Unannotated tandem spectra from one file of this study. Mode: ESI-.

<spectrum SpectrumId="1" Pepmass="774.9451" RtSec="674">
<Mz>692.9461 610.9397 452.9514 334.9772 294.9622 217.0031 176.9886 141.0168 116.9725 59.0138</Mz>
<int>0.15 1.00 0.57 0.18 0.90 0.09 0.07 0.21 0.07 0.18</int>
</spectrum>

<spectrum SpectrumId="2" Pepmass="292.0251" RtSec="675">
<Mz>292.0253 232.9756 231.9677 207.9677 173.9624 59.0139</Mz>
<int>0.18 0.09 0.04 0.05 0.05 1.00</int>
</spectrum>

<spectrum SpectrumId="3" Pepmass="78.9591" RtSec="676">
<Mz>78.9591 78.9190</Mz>
<int>1.00 0.44</int>
</spectrum>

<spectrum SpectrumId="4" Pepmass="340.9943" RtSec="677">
<Mz>258.9912 217.0030 176.9882</Mz>
<int>0.16 0.06 1.00</int>
</spectrum>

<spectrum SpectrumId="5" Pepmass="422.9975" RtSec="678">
<Mz>340.9945 258.9914 217.0032 176.9883</Mz>
<int>0.13 0.44 0.10 1.00</int>
</spectrum>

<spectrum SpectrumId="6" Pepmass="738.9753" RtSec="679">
<Mz>574.9684 492.9666 334.9772 217.0032 176.9880 141.0169 116.9725 59.0139</Mz>
<int>0.35 0.75 1.00 0.06 0.18 0.11 0.05 0.08</int>
</spectrum>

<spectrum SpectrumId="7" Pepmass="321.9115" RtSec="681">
<Mz>303.8467 289.2978 261.8906 258.0869 243.8797</Mz>
<int>0.86 0.17 1.00 0.17 0.54</int>
</spectrum>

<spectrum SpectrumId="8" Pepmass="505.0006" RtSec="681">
<Mz>422.9980 340.9944 258.9911 217.0030 176.9881</Mz>
<int>0.05 0.48 0.65 0.13 1.00</int>
</spectrum>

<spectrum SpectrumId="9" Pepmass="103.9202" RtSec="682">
<Mz>103.9203 100.0672 74.0248 73.4816</Mz>
<int>1.00 0.01 0.04 0.01</int>
</spectrum>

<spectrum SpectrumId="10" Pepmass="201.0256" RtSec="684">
<Mz>201.0255 158.9583 157.0356 118.9420 59.0138</Mz>
<int>0.35 0.04 0.08 0.08 1.00</int>
</spectrum>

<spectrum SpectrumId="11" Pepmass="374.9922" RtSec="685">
<Mz>374.9924 217.0030 174.9925 59.0139</Mz>
<int>0.12 1.00 0.11 0.14</int>
</spectrum>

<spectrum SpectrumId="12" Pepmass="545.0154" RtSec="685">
<Mz>381.0096 299.0063 217.0032 59.0140</Mz>
<int>0.05 0.26 1.00 0.05</int>
</spectrum>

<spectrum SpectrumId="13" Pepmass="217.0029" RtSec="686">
<Mz>217.0031 174.9926 59.0139</Mz>
<int>0.96 0.54 1.00</int>
</spectrum>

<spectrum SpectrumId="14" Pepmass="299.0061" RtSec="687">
<Mz>217.0031 174.9926 59.0139</Mz>
<int>1.00 0.12 0.19</int>
</spectrum>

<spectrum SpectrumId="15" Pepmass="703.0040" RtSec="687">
<Mz>456.9953 456.9463 456.9108 374.9919 298.9558 217.0027 141.0169 116.9730 59.0138</Mz>
<int>0.09 0.05 0.04 1.00 0.05 0.72 0.14 0.05 0.13</int>
</spectrum>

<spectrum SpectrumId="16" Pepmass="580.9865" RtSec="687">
<Mz>416.9811 334.9776 217.0032 176.9883</Mz>
<int>0.16 1.00 0.04 0.23</int>
</spectrum>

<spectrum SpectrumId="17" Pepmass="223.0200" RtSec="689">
<Mz>141.0171 59.0139</Mz>
<int>0.92 1.00</int>
</spectrum>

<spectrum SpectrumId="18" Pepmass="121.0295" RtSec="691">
<Mz>121.0296 93.0345</Mz>
<int>1.00 0.01</int>
</spectrum>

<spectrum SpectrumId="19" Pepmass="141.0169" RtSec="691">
<Mz>141.0170 59.0138</Mz>
<int>0.08 1.00</int>
</spectrum>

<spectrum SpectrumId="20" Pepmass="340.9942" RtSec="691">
<Mz>258.9914 217.0032 176.9883</Mz>
<int>0.16 0.06 1.00</int>
</spectrum>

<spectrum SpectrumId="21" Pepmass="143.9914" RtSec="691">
<Mz>61.9884</Mz>
<int>1.00</int>
</spectrum>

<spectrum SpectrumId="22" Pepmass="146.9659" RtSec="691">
<Mz>146.9662 89.0244 61.9884</Mz>
<int>0.10 0.10 1.00</int>
</spectrum>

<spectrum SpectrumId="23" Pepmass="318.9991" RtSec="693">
<Mz>319.0004 236.9925 236.9445 217.0044 194.9820 176.9882 161.0107 154.9409 117.0211 59.0140</Mz>
<int>0.27 0.26 0.09 0.09 0.17 0.41 1.00 0.69 0.09 0.18</int>
</spectrum>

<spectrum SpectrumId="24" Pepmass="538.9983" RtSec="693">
<Mz>374.9922 217.0030 174.9927 59.0138</Mz>
<int>0.88 1.00 0.05 0.08</int>
</spectrum>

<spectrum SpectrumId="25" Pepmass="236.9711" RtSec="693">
<Mz>236.9709 218.9185 194.9817 177.9580 176.9713 172.9569 154.9405 78.9591 59.0139</Mz>
<int>0.06 0.07 1.00 0.08 0.19 0.06 0.05 0.24 0.74</int>
</spectrum>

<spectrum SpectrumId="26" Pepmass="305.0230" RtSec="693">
<Mz>141.0171 59.0139</Mz>
<int>1.00 0.53</int>
</spectrum>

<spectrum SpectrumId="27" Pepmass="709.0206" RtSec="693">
<Mz>484.3141 463.0132 381.0093 310.9332 299.0062 217.0030 141.0171 118.9693 116.9727 59.0139</Mz>
<int>0.05 0.07 0.20 0.05 0.44 1.00 0.20 0.05 0.05 0.16</int>
</spectrum>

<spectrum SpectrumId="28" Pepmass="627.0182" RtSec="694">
<Mz>381.0096 299.0063 217.0032 141.0171 59.0139</Mz>
<int>0.15 0.42 1.00 0.08 0.13</int>
</spectrum>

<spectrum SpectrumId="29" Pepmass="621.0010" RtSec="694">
<Mz>456.9940 456.9462 456.9102 374.9922 217.0030 141.0169 59.0139</Mz>
<int>0.06 0.07 0.04 1.00 0.84 0.07 0.06</int>
</spectrum>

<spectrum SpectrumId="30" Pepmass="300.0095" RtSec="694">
<Mz>261.2961 259.8944 219.9991 219.9775 205.8722 168.0515 132.0184 101.0384 74.9679 61.9884</Mz>
<int>0.35 0.50 0.78 1.00 0.46 0.47 0.41 0.33 0.32 0.90</int>
</spectrum>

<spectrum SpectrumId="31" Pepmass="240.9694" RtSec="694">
<Mz>240.9692 225.0250 199.0092 198.9729 180.9621 156.9626 59.0139</Mz>
<int>0.07 0.04 0.05 0.08 0.08 0.08 1.00</int>
</spectrum>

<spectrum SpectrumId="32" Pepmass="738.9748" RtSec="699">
<Mz>574.9693 492.9662 450.8814 334.9774 176.9881 141.0171 98.0620 59.0139</Mz>
<int>0.33 0.74 0.05 1.00 0.17 0.19 0.04 0.12</int>
</spectrum>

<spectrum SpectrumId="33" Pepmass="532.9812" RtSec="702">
<Mz>450.8978 374.9920 217.0030 59.0138</Mz>
<int>0.06 0.52 1.00 0.11</int>
</spectrum>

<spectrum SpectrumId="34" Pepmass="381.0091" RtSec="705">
<Mz>299.0062 217.0030 174.9925 59.0139</Mz>
<int>0.05 1.00 0.06 0.09</int>
</spectrum>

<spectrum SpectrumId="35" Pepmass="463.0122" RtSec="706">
<Mz>299.0064 217.0032</Mz>
<int>0.15 1.00</int>
</spectrum>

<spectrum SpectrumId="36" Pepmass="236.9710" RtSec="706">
<Mz>236.9709 218.9185 194.9817 177.9580 176.9713 172.9569 154.9405 78.9591 59.0139</Mz>
<int>0.06 0.07 1.00 0.08 0.19 0.06 0.05 0.24 0.74</int>
</spectrum>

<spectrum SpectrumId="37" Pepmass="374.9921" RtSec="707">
<Mz>374.9922 217.0029 174.9924 59.0138</Mz>
<int>0.12 1.00 0.11 0.15</int>
</spectrum>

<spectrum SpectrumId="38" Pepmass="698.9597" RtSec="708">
<Mz>534.9537 452.9518 334.9772 310.9239 294.9622 217.0029 141.0171 116.9725 59.0139</Mz>
<int>0.46 1.00 0.05 0.04 0.94 0.04 0.14 0.05 0.15</int>
</spectrum>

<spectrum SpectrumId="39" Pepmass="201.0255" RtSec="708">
<Mz>201.0257 158.9584 157.0358 118.9423 59.0139</Mz>
<int>0.35 0.05 0.06 0.07 1.00</int>
</spectrum>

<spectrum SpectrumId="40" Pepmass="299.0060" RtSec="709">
<Mz>217.0031 174.9926 59.0139</Mz>
<int>1.00 0.11 0.18</int>
</spectrum>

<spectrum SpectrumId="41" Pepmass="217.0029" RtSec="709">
<Mz>217.0031 174.9926 59.0139</Mz>
<int>0.94 0.50 1.00</int>
</spectrum>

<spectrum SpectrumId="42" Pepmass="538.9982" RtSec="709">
<Mz>374.9926 217.0032 174.9927 59.0140</Mz>
<int>0.82 1.00 0.05 0.05</int>
</spectrum>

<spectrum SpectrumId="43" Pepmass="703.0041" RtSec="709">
<Mz>538.9955 538.9507 456.9941 456.9101 374.9923 298.9560 217.0029 141.0170 59.0138</Mz>
<int>0.04 0.04 0.08 0.04 1.00 0.05 0.61 0.17 0.15</int>
</spectrum>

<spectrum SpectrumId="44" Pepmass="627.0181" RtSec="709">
<Mz>381.0089 299.0057 217.0029 141.0170 59.0139</Mz>
<int>0.14 0.33 1.00 0.09 0.06</int>
</spectrum>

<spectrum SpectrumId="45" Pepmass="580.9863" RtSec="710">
<Mz>416.9812 334.9776 217.0033 176.9883</Mz>
<int>0.16 1.00 0.05 0.24</int>
</spectrum>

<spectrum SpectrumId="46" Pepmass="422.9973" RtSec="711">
<Mz>340.9942 258.9913 217.0032 176.9883</Mz>
<int>0.10 0.38 0.09 1.00</int>
</spectrum>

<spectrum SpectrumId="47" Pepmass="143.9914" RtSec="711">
<Mz>61.9883</Mz>
<int>1.00</int>
</spectrum>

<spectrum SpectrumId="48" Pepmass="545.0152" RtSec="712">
<Mz>381.0089 299.0065 217.0032 59.0139</Mz>
<int>0.05 0.25 1.00 0.06</int>
</spectrum>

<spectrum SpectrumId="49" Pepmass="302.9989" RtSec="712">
<Mz>261.8902 220.9960 203.0761 178.9859 165.0462 156.9215 155.9523 93.9601 59.0139</Mz>
<int>0.09 1.00 0.04 0.13 0.05 0.05 0.07 0.04 0.23</int>
</spectrum>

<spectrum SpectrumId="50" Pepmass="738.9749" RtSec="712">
<Mz>574.9700 574.8856 492.9668 334.9773 217.0031 176.9884 141.0171 116.9725 59.0139 57.9999</Mz>
<int>0.31 0.08 0.84 1.00 0.07 0.14 0.21 0.08 0.17 0.05</int>
</spectrum>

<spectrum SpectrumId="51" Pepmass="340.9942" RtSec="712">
<Mz>258.9912 217.0031 176.9882 59.0139</Mz>
<int>0.14 0.05 1.00 0.04</int>
</spectrum>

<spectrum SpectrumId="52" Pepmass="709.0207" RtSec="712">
<Mz>463.0113 381.0083 299.0063 217.0030 141.0170 83.9928 59.0139</Mz>
<int>0.06 0.23 0.44 1.00 0.15 0.04 0.17</int>
</spectrum>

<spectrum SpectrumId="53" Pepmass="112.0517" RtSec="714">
<Mz>112.0517 68.0016</Mz>
<int>1.00 0.01</int>
</spectrum>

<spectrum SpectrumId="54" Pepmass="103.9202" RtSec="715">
<Mz>103.9203 74.0248 59.0523 57.2171 56.6315 50.1006</Mz>
<int>1.00 0.04 0.01 0.01 0.01 0.01</int>
</spectrum>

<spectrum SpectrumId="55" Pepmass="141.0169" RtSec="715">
<Mz>141.0171 59.0138</Mz>
<int>0.08 1.00</int>
</spectrum>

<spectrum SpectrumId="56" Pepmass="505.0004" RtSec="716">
<Mz>340.9944 258.9913 217.0034 176.9883</Mz>
<int>0.50 0.59 0.10 1.00</int>
</spectrum>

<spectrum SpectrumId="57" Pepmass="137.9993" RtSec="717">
<Mz>137.9993 96.9601</Mz>
<int>0.29 1.00</int>
</spectrum>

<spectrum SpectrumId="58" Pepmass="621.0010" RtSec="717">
<Mz>456.9946 374.9918 217.0029 141.0172 59.0139</Mz>
<int>0.09 1.00 0.83 0.07 0.08</int>
</spectrum>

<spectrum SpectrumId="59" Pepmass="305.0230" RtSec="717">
<Mz>141.0170 59.0139</Mz>
<int>1.00 0.48</int>
</spectrum>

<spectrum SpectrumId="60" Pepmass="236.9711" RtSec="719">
<Mz>236.9707 194.9818 177.9582 176.9715 172.9572 154.9405 78.9591 59.0139</Mz>
<int>0.06 1.00 0.06 0.15 0.05 0.04 0.30 0.68</int>
</spectrum>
